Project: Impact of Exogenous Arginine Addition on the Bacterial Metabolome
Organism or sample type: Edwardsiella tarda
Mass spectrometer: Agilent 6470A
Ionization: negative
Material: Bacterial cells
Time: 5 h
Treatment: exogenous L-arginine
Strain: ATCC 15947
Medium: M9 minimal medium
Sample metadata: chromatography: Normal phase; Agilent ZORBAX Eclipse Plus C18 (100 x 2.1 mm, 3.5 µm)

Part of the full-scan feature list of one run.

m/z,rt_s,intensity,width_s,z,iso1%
641.388,350,9.1e5,5,-,-
269.041,350,8.7e5,21,-,-
592.334,350,7.9e5,2,-,-
187.018,350,7.8e5,24,-,-
449.026,350,5.3e5,5,-,-
211.917,350,1.2e6,45,-,-
620.294,350,1.0e6,3,-,-
267.026,350,8.2e5,29,-,-
552.376,350,7.5e5,4,-,-
132.867,350,6.5e5,7,-,-
190.928,351,2.8e6,42,-,-
236.090,351,2.7e6,4,-,-
177.055,351,2.6e6,6,-,-
190.992,351,2.0e6,35,-,-
221.003,351,1.8e6,26,-,-
241.108,351,1.2e6,11,-,-
103.919,351,1.0e6,44,-,-
304.077,351,9.5e5,2,-,-
133.922,351,8.4e5,45,-,-
219.044,351,7.8e5,15,-,-
231.123,351,7.1e5,3,-,-
357.037,351,6.1e5,6,-,-
112.962,351,6.1e5,10,-,-
354.203,351,1.8e6,5,-,-
215.032,351,1.1e6,3,-,-
149.060,351,1.0e6,4,-,-
737.457,351,8.3e5,2,-,-
277.030,351,6.9e5,13,-,-
133.065,351,6.3e5,4,-,-
151.039,352,2.1e6,5,-,-
253.010,352,2.1e6,38,-,-
283.020,352,2.0e6,24,-,-
243.005,352,1.6e6,39,-,-
378.918,352,8.8e5,8,-,-
243.123,352,7.9e5,4,-,-
328.903,352,6.9e5,13,-,-
317.042,352,6.2e5,14,-,-
321.017,353,3.5e6,41,-,-
287.032,353,2.6e6,25,-,-
178.992,353,2.5e6,25,-,-
